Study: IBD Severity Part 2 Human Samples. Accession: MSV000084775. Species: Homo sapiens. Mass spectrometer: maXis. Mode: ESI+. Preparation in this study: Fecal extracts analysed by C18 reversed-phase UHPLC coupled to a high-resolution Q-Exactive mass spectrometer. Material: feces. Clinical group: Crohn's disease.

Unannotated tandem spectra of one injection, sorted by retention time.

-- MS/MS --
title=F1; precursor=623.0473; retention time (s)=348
	289.945 0.054
	331.951 0.090
	351.962 0.066
	353.957 0.059
	393.970 0.199
	413.978 0.157
	415.974 0.148
	455.987 0.167
	457.985 0.065
	475.996 0.221
	477.991 0.354
	540.007 1.000
	541.009 0.132
	558.018 0.307

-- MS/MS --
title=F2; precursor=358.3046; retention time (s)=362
	85.030 1.000
	85.104 0.032
	86.033 0.051
	144.103 0.150
	196.896 0.027
	299.223 0.101

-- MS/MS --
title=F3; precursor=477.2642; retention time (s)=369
	357.278 0.041
	395.228 0.094
	396.235 0.043
	413.236 0.237
	414.238 0.085
	431.246 0.848
	432.247 0.287
	433.249 0.058
	449.258 1.000
	450.261 0.422
	451.268 0.069
	453.245 0.031
	467.270 0.174
	468.267 0.101

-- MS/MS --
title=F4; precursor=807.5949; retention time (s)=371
	357.280 0.244
	358.283 0.073
	415.283 1.000
	416.286 0.256
	417.289 0.047
	433.294 0.226
	434.295 0.057
	449.257 0.043
	787.517 0.020
	805.529 0.031

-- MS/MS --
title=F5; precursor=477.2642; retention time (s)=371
	395.227 0.122
	396.229 0.030
	413.235 0.232
	414.241 0.090
	431.248 0.678
	432.250 0.179
	449.258 1.000
	450.262 0.303
	451.261 0.044
	467.267 0.171
	468.269 0.043

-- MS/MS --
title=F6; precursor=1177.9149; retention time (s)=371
	357.280 1.000
	358.283 0.258
	359.285 0.036
	375.290 0.391
	376.293 0.094
	393.301 0.097
	394.305 0.023
	749.572 0.030
	750.572 0.021
	767.583 0.024
	785.593 0.237
	786.596 0.109
	787.596 0.036

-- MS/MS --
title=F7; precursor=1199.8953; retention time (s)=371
	357.279 0.057
	415.283 1.000
	416.287 0.249
	417.291 0.041
	433.292 0.242
	434.297 0.063
	611.427 0.044
	611.931 0.037
	807.574 0.388
	808.579 0.212
	809.581 0.047

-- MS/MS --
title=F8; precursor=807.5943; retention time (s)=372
	357.280 0.186
	358.283 0.049
	415.283 1.000
	416.286 0.234
	417.289 0.034
	433.294 0.205
	434.296 0.062
	449.257 0.028
	805.530 0.029

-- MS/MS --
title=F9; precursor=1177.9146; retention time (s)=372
	357.280 1.000
	358.284 0.247
	359.286 0.025
	375.291 0.388
	376.295 0.114
	393.301 0.069
	394.301 0.028
	749.569 0.053
	750.572 0.024
	785.592 0.207
	786.597 0.140
	787.601 0.027

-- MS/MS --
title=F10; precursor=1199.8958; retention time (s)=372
	357.281 0.054
	358.281 0.021
	415.283 1.000
	416.287 0.287
	417.291 0.039
	433.295 0.263
	434.296 0.083
	611.428 0.046
	807.575 0.413
	808.577 0.198
	809.582 0.058
	810.588 0.023

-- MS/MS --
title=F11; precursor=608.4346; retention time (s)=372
	149.134 0.022
	247.171 0.027
	275.202 0.030
	339.268 0.043
	357.279 1.000
	358.284 0.274
	359.283 0.044
	415.282 0.086
	416.284 0.024
	431.244 0.095
	432.254 0.026
	449.257 0.239
	450.259 0.121
	467.263 0.068

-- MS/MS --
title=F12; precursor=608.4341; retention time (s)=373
	195.140 0.039
	215.176 0.037
	275.202 0.064
	339.264 0.048
	357.280 1.000
	358.282 0.289
	415.285 0.120
	416.287 0.031
	431.247 0.174
	449.256 0.395
	450.265 0.057
	451.266 0.030
	467.267 0.103
	468.275 0.051

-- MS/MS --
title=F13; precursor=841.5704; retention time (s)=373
	357.288 0.105
	410.199 0.088
	431.248 0.351
	431.747 0.076
	433.291 0.120
	449.256 1.000
	450.263 0.208
	467.269 0.108
	472.269 0.107
	627.389 0.188
	627.901 0.077
	823.541 0.221
	824.531 0.156
	839.409 0.077

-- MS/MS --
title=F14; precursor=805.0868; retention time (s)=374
	357.280 0.096
	358.282 0.023
	415.283 1.000
	416.287 0.197
	417.287 0.046
	433.294 0.216
	434.299 0.036

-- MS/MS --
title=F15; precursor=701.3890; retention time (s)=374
	290.920 0.177
	359.173 0.674
	359.675 0.464
	365.107 0.226
	421.132 0.183
	539.321 1.000
	540.318 0.958
	567.220 0.180
	635.220 0.192
	644.010 0.576

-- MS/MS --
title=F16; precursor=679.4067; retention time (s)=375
	109.102 0.099
	121.103 0.076
	123.117 0.100
	133.103 0.091
	161.133 0.096
	163.061 0.087
	179.181 0.079
	245.228 0.575
	246.230 0.090
	263.237 1.000
	264.242 0.099
	337.276 0.587
	338.276 0.090
	355.286 0.084

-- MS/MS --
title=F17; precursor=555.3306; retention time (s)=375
	311.144 0.073
	358.274 0.049
	359.172 1.000
	359.673 0.288
	360.173 0.138

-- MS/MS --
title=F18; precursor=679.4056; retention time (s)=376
	91.038 0.118
	95.088 0.104
	109.104 0.102
	123.116 0.132
	137.131 0.097
	161.132 0.131
	163.148 0.097
	165.163 0.141
	245.226 0.565
	246.228 0.117
	263.239 1.000
	264.242 0.251
	337.275 0.782
	338.277 0.178

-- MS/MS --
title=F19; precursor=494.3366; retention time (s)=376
	86.098 0.077
	104.107 0.407
	109.069 0.047
	125.000 0.064
	139.076 0.057
	166.062 0.045
	184.075 1.000
	185.078 0.136
	203.999 0.039
	258.113 0.042
	476.321 0.040

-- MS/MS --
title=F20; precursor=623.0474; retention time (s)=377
	331.955 0.069
	351.962 0.065
	353.961 0.057
	393.970 0.211
	413.979 0.102
	415.974 0.101
	455.985 0.109
	475.996 0.215
	477.990 0.385
	519.999 0.052
	540.005 1.000
	541.012 0.112
	558.018 0.291

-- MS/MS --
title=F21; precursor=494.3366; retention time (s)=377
	58.960 0.051
	104.107 0.146
	184.074 1.000
	476.323 0.035

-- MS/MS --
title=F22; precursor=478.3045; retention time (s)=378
	182.152 0.058
	306.280 1.000
	307.285 0.302
	308.287 0.039
	413.239 0.042
	423.169 0.060
	431.246 0.109
	432.253 0.047
	449.261 0.075
	450.262 0.041

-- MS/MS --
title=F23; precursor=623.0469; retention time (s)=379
	289.942 0.057
	331.956 0.075
	351.965 0.065
	393.971 0.173
	413.977 0.103
	415.971 0.138
	455.989 0.132
	475.994 0.193
	477.989 0.352
	540.005 1.000
	541.012 0.138
	558.017 0.303
	559.012 0.046

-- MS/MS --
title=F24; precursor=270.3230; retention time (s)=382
	102.127 0.116
	114.917 0.070
	186.222 1.000
	187.226 0.139
	224.920 0.058

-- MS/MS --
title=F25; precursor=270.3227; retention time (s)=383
	57.072 0.035
	102.128 0.119
	132.930 0.040
	158.933 0.044
	184.209 0.069
	186.224 1.000
	187.224 0.110

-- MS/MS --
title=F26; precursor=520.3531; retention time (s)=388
	86.097 0.068
	104.108 0.361
	125.001 0.082
	184.074 1.000
	185.076 0.070
	337.276 0.033
	502.333 0.028

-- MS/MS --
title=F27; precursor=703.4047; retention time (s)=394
	265.043 0.647
	642.764 0.693
	644.010 1.000

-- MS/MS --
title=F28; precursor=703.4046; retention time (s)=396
	82.945 0.677
	644.003 1.000
	698.724 0.446

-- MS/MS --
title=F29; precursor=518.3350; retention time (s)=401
	86.097 0.083
	104.108 0.550
	105.111 0.021
	146.983 0.218
	313.274 0.375
	314.278 0.060
	415.220 0.035
	459.248 1.000
	460.254 0.242
	461.250 0.040

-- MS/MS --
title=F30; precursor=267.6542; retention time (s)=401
	71.087 0.090
	104.108 0.658
	112.992 0.669
	118.922 0.107
	131.002 0.173
	136.931 0.115
	154.942 0.096
	162.948 0.177
	180.959 0.187
	184.075 1.000
	192.959 0.179
	198.968 0.347
	210.966 0.120
	228.981 0.207

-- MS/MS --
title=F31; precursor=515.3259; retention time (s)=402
	86.097 0.033
	104.108 0.486
	146.982 0.059
	313.280 0.038
	459.249 1.000
	460.252 0.158
	478.330 0.032
	485.777 0.030

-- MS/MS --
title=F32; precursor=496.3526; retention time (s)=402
	86.097 0.105
	104.108 0.355
	105.111 0.021
	125.000 0.096
	184.074 1.000
	185.077 0.057
	258.110 0.022
	313.275 0.044
	478.329 0.028

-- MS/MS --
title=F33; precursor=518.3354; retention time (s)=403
	86.098 0.094
	104.108 0.494
	105.111 0.052
	146.983 0.203
	164.992 0.022
	184.074 0.020
	313.274 0.232
	314.276 0.063
	459.248 1.000
	460.251 0.302
	461.257 0.043
	478.330 0.025

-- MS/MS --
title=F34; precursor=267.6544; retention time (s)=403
	86.098 0.145
	104.108 0.490
	112.993 0.360
	118.920 0.103
	125.002 0.196
	131.003 0.128
	136.932 0.273
	162.947 0.209
	163.019 0.098
	180.957 0.203
	184.074 1.000
	190.962 0.099
	192.958 0.111
	216.981 0.137

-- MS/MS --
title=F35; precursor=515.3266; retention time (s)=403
	86.097 0.036
	104.108 0.485
	105.109 0.037
	146.983 0.041
	265.254 0.022
	313.276 0.067
	459.249 1.000
	460.253 0.149
	478.328 0.066
	485.775 0.056
	486.275 0.023

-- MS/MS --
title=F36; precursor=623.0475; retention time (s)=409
	331.956 0.087
	351.960 0.068
	393.970 0.214
	413.976 0.118
	415.972 0.112
	455.989 0.156
	457.981 0.056
	475.996 0.176
	477.988 0.312
	478.989 0.052
	540.007 1.000
	541.008 0.140
	558.018 0.346

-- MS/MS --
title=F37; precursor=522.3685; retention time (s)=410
	86.097 0.058
	95.080 0.024
	104.107 0.302
	125.000 0.045
	184.074 1.000
	185.079 0.060
	258.112 0.038
	339.292 0.064
	504.348 0.035

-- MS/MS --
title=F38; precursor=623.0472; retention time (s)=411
	331.957 0.066
	351.959 0.077
	393.971 0.197
	395.970 0.052
	413.979 0.068
	415.973 0.141
	455.989 0.208
	457.987 0.055
	475.995 0.172
	477.988 0.364
	540.007 1.000
	541.011 0.124
	558.019 0.313

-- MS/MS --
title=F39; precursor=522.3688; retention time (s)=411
	86.098 0.063
	104.108 0.277
	105.112 0.023
	125.000 0.055
	184.074 1.000
	185.075 0.094
	258.109 0.037
	339.296 0.032
	504.341 0.051

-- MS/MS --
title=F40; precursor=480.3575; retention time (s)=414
	80.948 0.052
	86.097 0.263
	104.109 1.000
	125.000 0.439
	166.066 0.063
	181.025 0.185
	184.073 0.731
	240.098 0.149
	313.277 0.049

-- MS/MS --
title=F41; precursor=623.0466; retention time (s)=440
	291.938 0.064
	331.956 0.084
	351.958 0.060
	393.969 0.145
	413.976 0.123
	415.972 0.146
	455.991 0.190
	457.985 0.062
	475.993 0.179
	477.989 0.376
	540.006 1.000
	541.014 0.130
	558.017 0.325
	559.021 0.066

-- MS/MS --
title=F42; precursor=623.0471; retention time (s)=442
	331.952 0.049
	351.960 0.095
	393.971 0.169
	413.978 0.180
	415.972 0.182
	455.987 0.208
	475.995 0.236
	477.990 0.394
	478.988 0.068
	540.008 1.000
	541.009 0.106
	558.017 0.311

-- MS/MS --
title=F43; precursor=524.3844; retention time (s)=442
	86.098 0.064
	104.108 0.416
	105.111 0.029
	125.000 0.065
	184.074 1.000
	185.078 0.060
	186.078 0.024
	341.307 0.048
	506.369 0.040

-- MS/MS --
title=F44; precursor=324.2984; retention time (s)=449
	62.061 0.237
	67.055 0.594
	79.054 0.458
	81.071 0.942
	82.073 0.179
	83.087 0.185
	91.056 0.318
	95.086 1.000
	98.060 0.194
	105.070 0.246
	109.102 0.455
	119.085 0.167
	133.102 0.171
	306.282 0.210

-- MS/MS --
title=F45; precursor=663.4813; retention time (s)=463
	468.999 1.000
	576.930 0.831

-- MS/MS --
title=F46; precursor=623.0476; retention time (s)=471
	289.944 0.060
	331.954 0.110
	351.959 0.053
	373.965 0.051
	393.972 0.179
	413.974 0.093
	415.973 0.125
	455.986 0.141
	457.986 0.064
	475.993 0.203
	477.990 0.330
	540.007 1.000
	541.011 0.100
	558.017 0.291

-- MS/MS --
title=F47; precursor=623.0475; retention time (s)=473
	289.944 0.065
	331.957 0.104
	351.961 0.064
	393.972 0.181
	413.976 0.137
	415.976 0.105
	455.990 0.139
	457.984 0.082
	475.996 0.231
	477.989 0.370
	540.006 1.000
	541.009 0.115
	558.016 0.314
	559.019 0.065

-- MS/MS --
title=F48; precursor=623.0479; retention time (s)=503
	289.941 0.059
	331.952 0.069
	351.963 0.041
	373.962 0.046
	393.971 0.206
	413.980 0.101
	415.973 0.110
	455.989 0.177
	457.983 0.062
	475.998 0.184
	477.987 0.366
	540.006 1.000
	541.008 0.160
	558.015 0.298

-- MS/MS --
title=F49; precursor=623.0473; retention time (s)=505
	329.956 0.059
	331.953 0.083
	351.960 0.066
	393.971 0.172
	395.970 0.051
	413.979 0.116
	415.975 0.093
	455.988 0.179
	475.993 0.209
	477.991 0.435
	540.007 1.000
	541.009 0.141
	558.017 0.340
	559.019 0.053

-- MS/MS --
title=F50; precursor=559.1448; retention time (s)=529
	246.956 0.740
	300.063 0.779
	373.099 0.779
	437.288 1.000
	544.298 0.805

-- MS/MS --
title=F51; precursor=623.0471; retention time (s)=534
	289.940 0.046
	331.955 0.060
	351.960 0.063
	393.968 0.180
	413.979 0.095
	415.973 0.109
	455.991 0.142
	457.980 0.053
	475.990 0.191
	477.989 0.427
	478.980 0.057
	540.008 1.000
	541.010 0.097
	558.020 0.284

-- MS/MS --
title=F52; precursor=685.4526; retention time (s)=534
	125.098 1.000
	469.187 0.740
	480.969 0.779

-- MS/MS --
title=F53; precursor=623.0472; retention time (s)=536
	125.992 0.071
	289.946 0.075
	331.953 0.097
	351.960 0.052
	393.969 0.129
	413.978 0.126
	415.973 0.134
	455.989 0.220
	457.987 0.062
	475.994 0.224
	477.992 0.323
	540.007 1.000
	541.008 0.138
	558.017 0.354

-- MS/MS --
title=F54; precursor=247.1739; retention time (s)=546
	83.059 0.044
	100.976 0.048
	107.062 0.104
	117.963 0.056
	120.088 0.064
	124.088 1.000
	125.093 0.086
	148.088 0.191

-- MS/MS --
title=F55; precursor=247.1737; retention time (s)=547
	83.061 0.116
	94.944 0.055
	107.061 0.143
	124.088 1.000
	148.088 0.115

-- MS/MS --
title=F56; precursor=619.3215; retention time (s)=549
	269.935 0.048
	331.951 0.108
	351.957 0.048
	393.976 0.133
	395.971 0.051
	413.975 0.087
	415.980 0.060
	455.988 0.079
	475.994 0.203
	477.988 0.265
	540.006 1.000
	541.010 0.098
	558.020 0.308
	559.015 0.043

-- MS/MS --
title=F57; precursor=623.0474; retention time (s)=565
	289.946 0.078
	331.953 0.080
	333.949 0.063
	351.963 0.061
	393.973 0.157
	395.971 0.067
	413.978 0.104
	415.971 0.108
	455.990 0.201
	475.996 0.185
	477.990 0.392
	540.006 1.000
	541.011 0.121
	558.019 0.295

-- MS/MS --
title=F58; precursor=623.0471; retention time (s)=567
	331.952 0.076
	351.961 0.062
	353.957 0.054
	393.972 0.245
	395.969 0.045
	413.978 0.151
	415.973 0.093
	455.990 0.163
	457.985 0.113
	475.996 0.203
	477.989 0.392
	540.007 1.000
	541.005 0.110
	558.017 0.308

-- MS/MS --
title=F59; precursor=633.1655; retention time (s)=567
	82.945 0.709
	184.888 0.872
	223.067 0.942
	264.837 0.675
	285.015 0.780
	355.079 0.698
	357.067 1.000
	360.025 0.675

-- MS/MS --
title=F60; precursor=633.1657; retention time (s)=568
	73.049 0.353
	184.889 0.419
	223.065 0.886
	224.065 0.357
	225.044 0.456
	285.013 0.294
	299.061 0.570
	300.069 0.430
	301.058 0.474
	355.068 0.761
	356.074 0.493
	357.072 1.000
	358.069 0.702
	361.034 0.452

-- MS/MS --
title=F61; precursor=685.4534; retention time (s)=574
	211.097 0.951
	218.919 0.901
	299.137 0.901
	385.118 0.716
	591.177 0.753
	643.182 1.000
	683.438 0.901

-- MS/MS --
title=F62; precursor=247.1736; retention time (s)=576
	66.033 0.065
	83.059 0.043
	107.061 0.151
	123.971 0.036
	124.088 1.000
	148.087 0.112
	165.115 0.080

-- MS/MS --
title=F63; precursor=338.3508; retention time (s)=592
	69.070 0.958
	71.086 0.292
	79.056 0.312
	81.071 0.614
	83.086 1.000
	93.070 0.507
	95.087 0.710
	97.065 0.623
	97.102 0.927
	100.076 0.684
	107.086 0.519
	114.092 0.331
	121.102 0.403
	135.118 0.385

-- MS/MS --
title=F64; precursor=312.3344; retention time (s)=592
	69.070 0.293
	74.060 0.268
	88.078 0.488
	95.085 0.252
	97.066 0.325
	97.100 0.386
	102.091 1.000
	103.096 0.329
	111.081 0.480
	116.108 0.943
	172.170 0.394
	179.068 0.285
	184.892 0.268
	200.200 0.272

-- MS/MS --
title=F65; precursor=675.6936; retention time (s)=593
	109.101 0.047
	128.108 0.037
	135.117 0.034
	142.122 0.038
	156.139 0.038
	191.182 0.042
	226.218 0.045
	296.297 0.048
	303.307 0.090
	321.315 0.169
	322.317 0.065
	338.343 1.000
	339.346 0.169
	340.352 0.038

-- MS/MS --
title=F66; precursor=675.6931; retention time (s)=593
	95.087 0.048
	97.102 0.077
	111.118 0.060
	121.102 0.058
	123.117 0.041
	135.118 0.067
	149.132 0.043
	156.141 0.042
	303.303 0.171
	304.309 0.041
	321.316 0.235
	322.321 0.056
	338.342 1.000
	339.346 0.225

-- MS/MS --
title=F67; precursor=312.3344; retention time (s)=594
	74.062 0.270
	83.087 0.165
	88.076 0.995
	93.071 0.136
	95.090 0.148
	97.101 0.375
	102.092 1.000
	116.109 0.406
	158.150 0.241
	182.055 0.162
	200.199 0.198
	214.219 0.148

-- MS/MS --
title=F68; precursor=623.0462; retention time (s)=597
	289.943 0.047
	331.954 0.091
	351.962 0.058
	393.972 0.211
	413.979 0.099
	415.974 0.129
	455.990 0.140
	457.985 0.073
	475.994 0.196
	477.990 0.328
	478.993 0.055
	540.007 1.000
	541.010 0.109
	558.015 0.354

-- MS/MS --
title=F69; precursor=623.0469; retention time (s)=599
	269.938 0.056
	331.955 0.100
	351.960 0.072
	393.972 0.187
	413.977 0.129
	415.972 0.147
	455.989 0.237
	457.983 0.111
	475.992 0.197
	477.989 0.416
	540.005 1.000
	541.009 0.098
	558.017 0.323
	559.026 0.052

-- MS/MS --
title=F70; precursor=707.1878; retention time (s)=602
	82.945 0.426
	206.902 0.297
	223.062 0.482
	284.814 0.402
	300.057 0.418
	355.069 1.000
	357.069 0.964
	360.045 0.381
	361.026 0.397
	362.024 0.397
	372.104 0.377
	430.092 0.430
	431.087 0.474
	704.540 0.301

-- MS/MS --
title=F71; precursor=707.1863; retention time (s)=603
	80.947 0.379
	223.064 0.350
	225.060 0.510
	285.010 0.337
	287.007 0.405
	299.069 0.386
	301.061 0.520
	355.067 1.000
	356.077 1.000
	357.071 0.899
	358.072 0.559
	360.027 0.595
	361.033 0.359
	373.101 0.520

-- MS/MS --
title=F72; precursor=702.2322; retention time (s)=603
	223.064 0.366
	225.044 0.189
	281.054 0.216
	297.080 0.224
	299.060 0.406
	300.063 0.176
	341.022 0.150
	355.070 1.000
	356.073 0.358
	357.064 0.234
	359.030 0.391
	371.096 0.275
	372.105 0.174
	429.091 0.210

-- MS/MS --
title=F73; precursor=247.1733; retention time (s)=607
	66.034 0.108
	76.932 0.045
	83.061 0.177
	107.060 0.081
	124.088 1.000
	125.092 0.041
	148.087 0.288
	165.115 0.062

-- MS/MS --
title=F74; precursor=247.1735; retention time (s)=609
	66.036 0.073
	76.933 0.048
	83.061 0.104
	107.061 0.175
	124.088 1.000
	125.090 0.113
	145.967 0.027
	148.089 0.079
	165.116 0.049

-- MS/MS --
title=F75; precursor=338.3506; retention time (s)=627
	69.071 0.705
	81.071 0.390
	83.087 0.739
	93.070 0.464
	95.086 0.733
	97.066 0.730
	97.102 1.000
	100.077 0.521
	107.085 0.677
	109.102 0.438
	111.082 0.360
	114.093 0.545
	121.103 0.613
	135.118 0.393

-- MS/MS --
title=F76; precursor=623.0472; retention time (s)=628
	331.953 0.082
	351.961 0.081
	353.956 0.066
	393.970 0.186
	395.969 0.061
	413.978 0.105
	415.976 0.139
	455.988 0.204
	457.985 0.064
	475.993 0.249
	477.990 0.445
	540.006 1.000
	541.012 0.103
	558.017 0.441

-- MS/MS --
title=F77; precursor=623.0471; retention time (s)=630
	269.936 0.051
	331.953 0.069
	351.959 0.075
	353.959 0.066
	393.972 0.208
	413.976 0.107
	415.975 0.210
	455.987 0.171
	457.985 0.059
	475.992 0.283
	477.990 0.330
	540.006 1.000
	541.007 0.148
	558.016 0.357

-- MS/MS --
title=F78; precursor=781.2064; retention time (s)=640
	149.045 0.338
	223.061 0.403
	299.069 0.424
	300.056 0.305
	355.071 0.683
	356.071 1.000
	357.072 0.963
	359.028 0.548
	361.026 0.322
	371.102 0.366
	372.103 0.615
	375.086 0.361
	430.089 0.555
	431.085 0.716

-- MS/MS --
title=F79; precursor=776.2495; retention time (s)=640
	223.063 0.320
	281.051 0.170
	297.080 0.122
	299.062 0.215
	355.070 1.000
	356.070 0.226
	357.065 0.120
	359.024 0.229
	371.102 0.497
	373.099 0.110
	429.086 0.235
	430.090 0.101
	445.122 0.112
	503.109 0.134

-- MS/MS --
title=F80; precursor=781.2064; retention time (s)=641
	223.061 0.254
	297.082 0.198
	298.092 0.208
	299.065 0.512
	355.068 0.692
	356.072 1.000
	357.070 0.604
	358.071 0.411
	359.027 0.213
	360.027 0.224
	361.030 0.222
	371.102 0.505
	372.103 0.261
	431.089 0.498

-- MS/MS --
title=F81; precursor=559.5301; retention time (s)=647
	90.977 1.000
	185.887 0.772
	193.082 0.946
	557.445 0.652

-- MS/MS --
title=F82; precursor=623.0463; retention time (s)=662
	289.945 0.048
	331.958 0.156
	351.961 0.065
	371.965 0.047
	393.972 0.144
	413.980 0.096
	415.974 0.142
	455.987 0.110
	457.989 0.053
	475.994 0.149
	477.989 0.275
	540.007 1.000
	541.011 0.065
	558.017 0.293

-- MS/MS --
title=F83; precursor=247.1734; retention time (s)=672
	66.035 0.034
	80.946 0.028
	83.062 0.070
	92.946 0.021
	107.061 0.185
	124.088 1.000
	125.091 0.079
	148.087 0.123
	149.091 0.031
	165.114 0.036

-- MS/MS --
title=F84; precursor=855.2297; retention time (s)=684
	200.952 0.273
	216.924 0.493
	226.954 0.284
	355.074 0.547
	356.067 0.521
	357.068 1.000
	360.027 0.266
	361.021 0.316
	371.103 0.759
	372.099 0.356
	373.102 0.334
	429.089 0.349
	430.092 0.334
	431.096 0.270

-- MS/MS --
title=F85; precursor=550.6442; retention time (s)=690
	64.983 0.301
	80.951 0.570
	90.977 0.710
	123.043 0.378
	158.964 0.456
	184.890 1.000
	205.053 0.383
	216.924 0.777
	226.950 0.347
	548.615 0.306

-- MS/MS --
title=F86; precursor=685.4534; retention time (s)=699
	90.978 0.450
	123.045 0.461
	181.082 0.472
	216.927 0.669
	218.923 0.461
	226.952 1.000
	331.004 0.337
	344.228 0.320

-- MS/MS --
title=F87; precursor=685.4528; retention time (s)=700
	80.949 0.642
	82.944 0.446
	158.963 0.763
	185.997 0.385
	206.893 0.480
	216.922 1.000
	226.927 0.568
	226.953 0.527
	237.116 0.405
	309.132 0.412
	337.162 0.453
	565.461 0.486

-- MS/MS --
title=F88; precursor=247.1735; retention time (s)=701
	66.033 0.039
	83.061 0.114
	107.061 0.083
	124.087 1.000
	125.088 0.074
	148.088 0.114
	165.114 0.055

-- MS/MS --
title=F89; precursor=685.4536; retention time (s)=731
	80.948 0.301
	158.966 0.361
	159.995 0.245
	200.954 0.328
	216.923 1.000
	218.921 0.242
	226.956 0.377
	243.943 0.202
	295.151 0.192
	439.240 0.192
	682.491 0.225
	683.356 0.225

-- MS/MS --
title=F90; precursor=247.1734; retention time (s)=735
	83.062 0.086
	107.060 0.112
	124.088 1.000
	125.089 0.054
	148.087 0.189
	165.115 0.035
	189.114 0.023

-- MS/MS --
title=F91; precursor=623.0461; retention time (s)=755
	90.979 0.050
	216.927 0.178
	226.950 0.156
	393.966 0.074
	413.979 0.163
	415.970 0.050
	455.992 0.121
	457.990 0.059
	475.994 0.143
	477.992 0.352
	478.984 0.090
	540.005 1.000
	541.010 0.105
	558.018 0.280
